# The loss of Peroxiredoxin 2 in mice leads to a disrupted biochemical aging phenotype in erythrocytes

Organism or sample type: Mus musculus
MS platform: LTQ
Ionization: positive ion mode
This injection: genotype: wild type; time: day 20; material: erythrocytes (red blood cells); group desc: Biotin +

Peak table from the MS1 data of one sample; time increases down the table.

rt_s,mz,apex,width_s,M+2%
331,991.0,2.6e4,4,-
331,838.5,2.1e4,12,-
331,248.1,1.7e4,5,-
331,610.0,1.5e4,3,-
331,339.4,1.5e4,4,-
331,487.4,1.4e4,5,-
331,851.6,1.4e4,5,-
331,516.4,1.2e4,2,-
331,589.6,1.0e4,3,-
331,902.4,9.9e3,4,-
331,642.7,9.8e3,6,-
331,764.1,4.3e4,4,-
331,390.4,4.3e4,7,-
331,695.3,3.9e4,2,-
331,425.3,3.3e4,5,-
331,770.4,3.3e4,19,-
331,160.4,2.4e4,4,-
331,876.4,2.4e4,5,-
331,798.5,2.2e4,9,-
331,750.4,2.1e4,2,-
331,818.4,2.1e4,5,-
331,437.4,1.5e4,4,-
331,476.4,1.1e4,7,-
331,694.3,4.6e4,4,-
331,477.6,4.4e4,3,-
331,402.5,3.2e4,4,-
331,636.9,3.2e4,4,-
331,708.4,2.9e4,3,-
331,409.2,2.8e4,8,-
331,400.3,2.5e4,3,-
331,903.8,2.4e4,6,-
331,649.7,2.0e4,3,-
331,493.7,1.7e4,2,-
331,614.4,1.7e4,4,-
331,875.8,1.5e4,4,-
331,955.5,1.5e4,3,-
331,849.2,1.2e4,5,-
332,831.7,3.1e4,5,-
332,711.0,2.9e4,4,-
332,644.5,2.8e4,2,-
332,750.8,2.6e4,2,-
332,672.4,2.2e4,7,-
332,862.0,2.1e4,5,-
332,760.7,2.0e4,3,-
332,815.6,2.0e4,5,-
332,762.4,1.8e4,3,-
332,535.6,1.5e4,5,-
332,689.5,1.4e4,6,-
332,601.4,1.4e4,4,-
332,264.3,1.3e4,3,-
332,523.3,1.1e4,5,-
332,435.2,5.1e4,4,-
332,337.2,3.9e4,3,-
332,482.3,1.7e4,15,-
332,638.7,1.7e4,2,-
332,749.7,1.6e4,6,-
332,599.4,1.5e4,5,-
332,821.1,1.4e4,6,-
332,544.4,9.3e3,2,-
332,499.5,9.2e3,3,-
332,870.0,9.0e3,4,-
333,530.3,5.4e4,3,-
333,556.3,4.5e4,2,-
333,747.5,4.3e4,5,-
333,636.5,4.1e4,2,-
333,853.1,4.0e4,2,-
333,366.4,3.5e4,4,-
333,480.2,3.4e4,2,-
333,378.3,3.4e4,2,-
333,621.3,2.2e4,2,-
333,232.1,2.1e4,5,-
333,861.5,2.0e4,5,-
333,600.4,2.0e4,7,-
333,787.8,1.9e4,3,-
333,800.6,1.4e4,4,-
333,492.3,1.3e4,2,-
333,263.3,1.3e4,2,-
333,860.4,1.2e4,3,-
333,561.3,1.1e4,4,-
333,537.2,9.9e3,2,-
333,633.5,7.6e3,2,-
333,357.2,5.6e4,2,-
333,469.4,5.0e4,2,-
333,468.3,4.8e4,2,-
333,512.3,4.0e4,2,-
333,857.4,3.2e4,2,-
333,856.4,3.2e4,4,-
333,728.4,3.2e4,8,-
333,824.4,3.0e4,4,-
333,819.3,2.3e4,6,-
333,759.6,2.2e4,2,-
333,518.4,2.1e4,5,-
333,218.2,2.0e4,18,-
333,133.1,2.0e4,16,-
333,473.4,1.8e4,13,-
333,754.5,1.6e4,3,-
333,134.2,1.0e4,4,-
333,310.3,1.0e4,3,-
333,275.2,9.9e3,3,-
333,823.8,1.9e4,2,-
333,866.4,1.5e4,3,-
333,404.6,1.5e4,3,-
334,593.5,1.2e4,2,-
334,447.4,3.8e4,2,-
334,650.5,2.7e4,7,-
334,668.3,1.3e4,3,-
335,270.3,3.8e4,2,-
335,907.2,6.6e3,4,-
335,412.8,1.9e4,2,-
335,697.0,1.6e4,2,-
335,685.8,1.5e4,3,-
335,221.2,8.4e3,2,-
335,779.0,8.0e3,3,-
335,649.5,7.4e3,1,-
335,694.3,3.4e4,3,-
335,695.1,3.2e4,2,-
335,863.6,9.6e3,2,-
335,906.2,7.2e3,3,-
335,921.2,6.8e3,2,-
335,670.5,6.2e3,2,-
336,679.5,1.3e4,2,-
336,715.1,1.0e4,3,-
337,791.8,2.7e4,6,-
337,317.1,6.6e3,2,-
337,764.3,3.1e4,3,-
337,614.3,1.6e4,6,-
337,714.6,1.5e4,5,-
337,844.4,1.3e4,2,-
337,709.4,1.1e4,3,-
337,815.4,1.0e4,2,-
338,706.4,3.7e4,8,-
338,570.4,1.3e4,3,-
338,439.2,4.5e4,2,-
338,692.3,4.0e4,3,-
338,526.3,1.7e4,3,-
338,281.3,1.6e4,8,-
338,897.7,1.4e4,4,-
338,548.4,1.2e4,3,-
338,141.2,8.6e3,2,-
339,438.2,2.6e4,2,-
339,708.5,1.9e4,2,-
339,296.1,1.6e4,6,-
339,404.3,1.4e4,8,-
339,190.1,1.3e4,5,-
339,864.2,1.1e4,2,-
339,247.1,9.6e3,8,-
339,137.2,8.6e3,5,-
339,803.0,2.0e4,3,-
339,743.9,1.8e4,2,-
339,229.2,1.7e4,5,-
339,789.6,1.4e4,3,-
339,327.3,1.4e4,8,-
339,298.3,1.4e4,5,-
339,635.2,7.2e3,2,-
339,362.1,3.6e4,6,-
339,350.2,3.2e4,2,-
339,436.3,3.1e4,3,-
339,363.2,2.7e4,5,-
339,306.3,2.5e4,3,-
339,388.3,2.4e4,7,-
339,299.2,2.4e4,3,-
339,368.4,2.3e4,7,-
339,432.3,2.1e4,5,-
339,240.2,1.9e4,5,-
339,351.3,1.8e4,5,-
339,403.4,1.8e4,5,-
339,425.5,1.8e4,4,-
339,326.4,1.7e4,4,-
339,287.2,1.7e4,4,-
339,344.2,1.6e4,6,-
339,290.2,1.6e4,2,-
339,468.2,1.6e4,3,-
339,837.5,1.5e4,6,-
339,665.5,1.5e4,3,-
339,317.4,1.3e4,2,-
339,446.4,1.3e4,2,-
339,696.6,1.2e4,4,-
339,777.7,1.2e4,5,-
339,143.2,1.2e4,5,-
339,214.2,1.1e4,3,-
339,333.1,1.0e4,2,-
339,264.3,9.9e3,1,-
339,749.3,8.9e3,4,-
339,536.0,8.9e3,2,-
340,411.9,4.5e4,6,-
340,454.1,4.1e4,2,-
340,449.9,4.0e4,2,-
340,426.2,3.8e4,4,-
340,833.6,3.6e4,3,-
340,410.1,3.2e4,5,-
340,377.2,2.9e4,2,-
340,393.3,2.6e4,3,-
340,160.3,2.5e4,4,-
340,722.5,2.3e4,4,-
340,335.3,2.2e4,3,-
340,321.1,2.2e4,2,-
340,738.4,2.1e4,3,-
340,431.4,2.0e4,4,-
340,345.2,1.9e4,6,-
340,380.3,1.9e4,4,-
340,740.5,1.7e4,2,-
340,322.4,1.7e4,6,-
340,445.4,1.7e4,4,-
340,268.3,1.7e4,4,-
340,376.2,1.7e4,7,-
340,365.3,1.6e4,2,-
340,437.2,1.6e4,6,-
340,259.2,1.5e4,4,-
340,249.3,1.4e4,4,-
340,463.4,1.4e4,6,-
340,294.2,1.4e4,7,-
340,497.3,1.3e4,4,-
340,358.2,1.3e4,7,-
340,866.5,1.2e4,2,-
340,305.3,1.2e4,6,-
340,892.5,1.1e4,3,-
340,527.4,1.1e4,5,-
340,896.5,1.1e4,2,-
340,303.3,1.0e4,6,-
340,678.5,1.0e4,5,-
340,590.6,9.8e3,3,-
340,674.4,9.7e3,4,-
340,598.3,9.3e3,4,-
340,874.6,9.0e3,4,-
340,293.2,8.8e3,7,-
340,543.9,8.6e3,2,-
340,801.6,8.5e3,4,-
340,519.4,7.5e3,8,-
340,568.1,7.1e3,8,-
340,435.3,4.8e4,6,-
340,307.2,4.6e4,6,-
340,482.3,4.6e4,4,-
340,392.1,4.2e4,6,-
340,477.9,3.9e4,3,23
340,831.6,3.0e4,3,-
340,361.4,2.9e4,6,-
340,313.2,2.8e4,3,-
340,410.6,2.8e4,3,-
340,656.3,2.5e4,4,-
340,773.4,2.4e4,4,-
340,246.1,2.0e4,2,-
340,916.2,2.0e4,4,-
340,300.2,2.0e4,4,-
340,314.2,1.8e4,2,-
340,372.3,1.8e4,4,-
340,433.3,1.7e4,3,-
340,341.5,1.6e4,3,-
340,216.2,1.6e4,6,-
340,715.7,1.5e4,4,-
340,424.2,1.4e4,7,-
340,227.2,1.3e4,5,-
340,525.3,1.2e4,4,-
340,589.6,1.2e4,3,-
340,510.2,1.1e4,5,-
340,600.3,1.1e4,4,-
340,339.2,1.1e4,8,-
340,645.3,1.0e4,3,-
340,529.8,9.6e3,3,-
340,616.1,9.3e3,3,-
340,555.5,8.8e3,3,-
340,910.0,8.7e3,6,-
340,502.3,8.0e3,8,-
340,118.2,7.9e3,9,-
340,595.2,6.8e3,4,-
341,854.4,5.3e4,3,-
341,434.4,4.6e4,2,-
341,323.4,3.4e4,8,-
341,890.1,3.3e4,4,-
341,830.5,3.1e4,4,-
341,288.1,2.3e4,4,-
341,357.2,2.1e4,4,-
341,378.3,2.1e4,5,-
341,349.3,2.0e4,4,-
341,423.3,1.9e4,3,-
341,422.1,1.8e4,6,-
341,104.2,1.8e4,3,-
341,679.9,1.8e4,4,-
341,295.2,1.8e4,6,-
341,532.6,1.7e4,2,-
341,301.2,1.7e4,9,-
341,825.6,1.7e4,4,-
341,283.3,1.7e4,6,-
341,465.2,1.6e4,4,-
341,312.3,1.6e4,8,-
341,779.4,1.5e4,5,-
341,374.3,1.5e4,4,-
341,902.5,1.4e4,4,-
341,379.4,1.4e4,6,-
341,416.4,1.4e4,6,-
341,878.5,1.4e4,4,-
341,898.5,1.3e4,4,-
341,897.5,1.2e4,3,-
341,664.4,1.1e4,5,-
341,491.7,1.1e4,5,-
341,822.7,1.1e4,4,-
341,868.2,9.9e3,3,-
341,265.2,9.1e3,5,-
341,514.3,9.0e3,5,-
341,146.2,9.0e3,2,-
341,684.3,8.9e3,5,-
341,648.3,8.3e3,3,-
341,569.3,7.9e3,4,-
341,661.7,7.1e3,2,-
341,681.4,6.8e3,3,-
341,743.5,3.0e4,2,-
341,414.3,2.8e4,5,-
341,827.5,2.6e4,2,-
341,766.4,2.6e4,3,-
341,767.3,2.5e4,5,-
341,862.4,2.3e4,2,-
341,282.2,2.2e4,4,-
341,876.6,2.1e4,4,-
341,778.4,1.8e4,4,-
341,912.3,1.8e4,4,-
341,864.4,1.7e4,2,-
341,213.2,1.5e4,5,-
341,503.4,1.5e4,5,-
341,917.8,1.4e4,2,-
341,444.4,1.4e4,3,-
341,230.2,1.3e4,4,-
341,371.3,1.3e4,6,-
341,881.6,1.2e4,2,-
341,924.9,1.0e4,4,-
341,250.2,9.4e3,9,-
341,943.4,9.2e3,2,-
341,222.3,7.8e3,4,-
341,552.0,6.6e3,4,-
341,413.3,4.8e4,3,-
341,818.6,3.7e4,4,-
341,799.4,2.0e4,2,-
341,851.5,2.0e4,1,-
341,304.2,1.7e4,5,-
341,342.1,1.5e4,8,-
341,318.2,1.3e4,4,-
341,867.6,1.3e4,4,-
341,487.6,1.2e4,6,-
341,630.4,1.0e4,4,-
341,871.9,9.6e3,5,-
341,670.6,8.0e3,6,-
341,577.5,7.8e3,5,-
341,700.6,6.4e3,8,-
342,772.6,4.1e4,3,-
342,816.5,3.1e4,6,-
342,223.1,2.6e4,18,-
342,337.2,2.4e4,4,-
342,798.5,2.2e4,7,-
342,255.2,1.9e4,4,-
342,838.5,1.9e4,5,-
342,387.3,1.8e4,7,-
342,375.4,1.5e4,6,-
342,242.2,1.4e4,4,-
342,309.2,1.4e4,5,-
342,348.2,1.4e4,8,-
342,680.5,1.2e4,8,-
342,587.6,1.2e4,4,-
342,787.8,1.2e4,6,-
342,262.1,1.1e4,6,-
342,628.2,1.0e4,4,-
342,613.4,9.0e3,2,-
342,507.4,8.6e3,4,-
342,698.5,6.5e3,2,-
342,646.3,6.5e3,11,-
342,475.4,4.7e4,2,-
342,833.5,4.0e4,5,-
342,862.0,2.6e4,3,-
342,814.4,1.7e4,4,-
342,858.6,1.6e4,6,-
342,663.3,1.6e4,4,-
342,352.4,1.4e4,5,-
342,220.2,1.3e4,9,-
342,850.5,1.2e4,5,-
342,572.3,1.1e4,4,-
342,711.5,1.0e4,2,-
342,310.2,8.8e3,7,-
342,261.2,8.2e3,7,-
342,896.8,7.9e3,2,-
342,930.6,7.6e3,6,-
342,636.3,6.8e3,3,-
343,411.1,5.0e4,6,-
343,346.2,3.9e4,4,-
343,406.3,2.7e4,5,-
343,817.9,2.4e4,7,-
343,750.4,2.2e4,3,-
343,800.6,1.9e4,5,-
343,478.1,1.7e4,3,-
343,823.5,1.5e4,5,-
343,428.1,1.4e4,4,-
343,447.4,1.4e4,4,-
343,716.6,1.3e4,3,-
343,624.2,1.2e4,5,-
343,776.0,1.2e4,6,-
343,291.3,1.1e4,5,-
343,941.2,1.0e4,4,-
343,788.7,9.5e3,3,-
343,612.3,9.2e3,7,-
343,886.2,7.9e3,3,-
343,537.7,7.6e3,5,-
343,469.6,3.9e4,3,-
343,436.0,2.8e4,2,-
343,409.3,2.3e4,7,-
